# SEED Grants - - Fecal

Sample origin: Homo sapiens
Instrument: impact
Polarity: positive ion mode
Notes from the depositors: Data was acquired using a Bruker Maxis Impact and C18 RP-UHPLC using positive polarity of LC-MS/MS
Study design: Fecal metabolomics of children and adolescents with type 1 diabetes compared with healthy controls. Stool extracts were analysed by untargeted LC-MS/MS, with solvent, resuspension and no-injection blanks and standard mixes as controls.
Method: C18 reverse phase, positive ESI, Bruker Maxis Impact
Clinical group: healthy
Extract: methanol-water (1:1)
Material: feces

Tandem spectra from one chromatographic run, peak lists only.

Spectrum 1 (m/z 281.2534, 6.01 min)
#1 95.0876, int 100
#2 81.0718, int 61
#3 109.1039, int 48
#4 133.1040, int 43
#5 107.0876, int 29
#6 105.0723, int 28
#7 147.1194, int 25
#8 93.0723, int 25
#9 83.0870, int 24
#10 97.1034, int 23
#11 119.0882, int 23
#12 135.1196, int 21
#13 91.0558, int 20
#14 121.1036, int 20

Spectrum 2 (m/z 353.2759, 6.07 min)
#1 261.2266, int 100
#2 93.0723, int 69
#3 95.0871, int 64
#4 135.1200, int 64
#5 107.0874, int 62
#6 121.1040, int 56
#7 81.0723, int 54
#8 131.0889, int 46
#9 109.1030, int 46
#10 149.1360, int 44
#11 145.1050, int 41
#12 173.1371, int 38
#13 147.1203, int 37
#14 243.2177, int 36

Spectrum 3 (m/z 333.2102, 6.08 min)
#1 149.0629, int 100
#2 105.0356, int 27
#3 333.2117, int 13
#4 150.0661, int 11
#5 95.0876, int 5
#6 107.0863, int 5
#7 119.0879, int 3
#8 106.0375, int 3
#9 331.1954, int 3
#10 121.1023, int 2
#11 181.1271, int 2
#12 135.1206, int 2
#13 145.1029, int 2
#14 151.1161, int 2

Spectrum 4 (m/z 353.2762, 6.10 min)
#1 261.2262, int 100
#2 107.0880, int 69
#3 121.1037, int 69
#4 135.1196, int 65
#5 93.0711, int 63
#6 95.0875, int 63
#7 149.1362, int 50
#8 131.0880, int 48
#9 81.0720, int 46
#10 109.1034, int 41
#11 243.2168, int 40
#12 173.1357, int 39
#13 159.1208, int 39
#14 233.0846, int 37

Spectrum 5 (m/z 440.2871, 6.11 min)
#1 299.2654, int 100
#2 155.0137, int 61
#3 135.1208, int 39
#4 109.1040, int 33
#5 121.1031, int 31
#6 149.1341, int 29
#7 147.1190, int 28
#8 107.0873, int 28
#9 159.1189, int 26
#10 133.1040, int 26
#11 151.0789, int 26
#12 373.2376, int 25
#13 123.1195, int 23
#14 300.2685, int 23

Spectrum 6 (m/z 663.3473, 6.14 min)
#1 663.3499, int 100
#2 661.4130, int 22
#3 337.1121, int 19
#4 339.2560, int 17
#5 337.2434, int 16
#6 475.2419, int 14
#7 249.1157, int 13
#8 281.2532, int 12
#9 373.2351, int 11
#10 660.4238, int 10
#11 351.2228, int 9
#12 299.2632, int 8
#13 349.2037, int 8
#14 393.2693, int 7

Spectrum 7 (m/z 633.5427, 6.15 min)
#1 299.2643, int 100
#2 281.2537, int 80
#3 263.2432, int 38
#4 300.2681, int 27
#5 245.2321, int 24
#6 155.1470, int 23
#7 253.2573, int 20
#8 282.2569, int 18
#9 141.1305, int 17
#10 279.2382, int 17
#11 97.1032, int 11
#12 111.1186, int 11
#13 339.2574, int 8
#14 264.2464, int 8

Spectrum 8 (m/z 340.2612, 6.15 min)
#1 340.2606, int 100
#2 338.1172, int 59
#3 163.0785, int 33
#4 133.1049, int 30
#5 105.0361, int 23
#6 81.0718, int 21
#7 147.1201, int 21
#8 338.2451, int 20
#9 121.1028, int 19
#10 161.1358, int 19
#11 119.0878, int 17
#12 151.1176, int 17
#13 123.1185, int 16
#14 135.1196, int 16

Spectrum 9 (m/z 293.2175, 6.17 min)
#1 151.1150, int 100
#2 95.0510, int 47
#3 293.2180, int 45
#4 163.1158, int 13
#5 152.1182, int 12
#6 149.0995, int 11
#7 145.1036, int 10
#8 81.0718, int 9
#9 165.1314, int 9
#10 95.0871, int 8
#11 278.2169, int 8
#12 121.0687, int 8
#13 93.0729, int 8
#14 81.0358, int 8

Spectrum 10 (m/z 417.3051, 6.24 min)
#1 145.0641, int 100
#2 237.2266, int 60
#3 415.3110, int 55
#4 106.0517, int 48
#5 133.0677, int 42
#6 163.0759, int 29
#7 116.0377, int 25
#8 266.2534, int 24
#9 415.2581, int 20
#10 135.1204, int 14
#11 312.2632, int 13
#12 109.1028, int 12
#13 95.0885, int 12
#14 219.2170, int 11

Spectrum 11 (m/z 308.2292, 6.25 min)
#1 164.1107, int 100
#2 192.1427, int 98
#3 290.2177, int 15
#4 193.1455, int 15
#5 165.1137, int 11
#6 262.2206, int 8
#7 178.1259, int 7
#8 122.0618, int 6
#9 138.1302, int 6
#10 125.0992, int 5
#11 288.2023, int 4
#12 81.0720, int 4
#13 99.0827, int 4
#14 150.1304, int 4

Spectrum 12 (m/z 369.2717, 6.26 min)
#1 151.1149, int 100
#2 277.2222, int 66
#3 179.1470, int 59
#4 161.1362, int 35
#5 135.1193, int 28
#6 93.0715, int 28
#7 163.1137, int 23
#8 99.0831, int 22
#9 133.1051, int 22
#10 109.1031, int 21
#11 107.0880, int 20
#12 121.1038, int 20
#13 105.0720, int 19
#14 147.1195, int 19
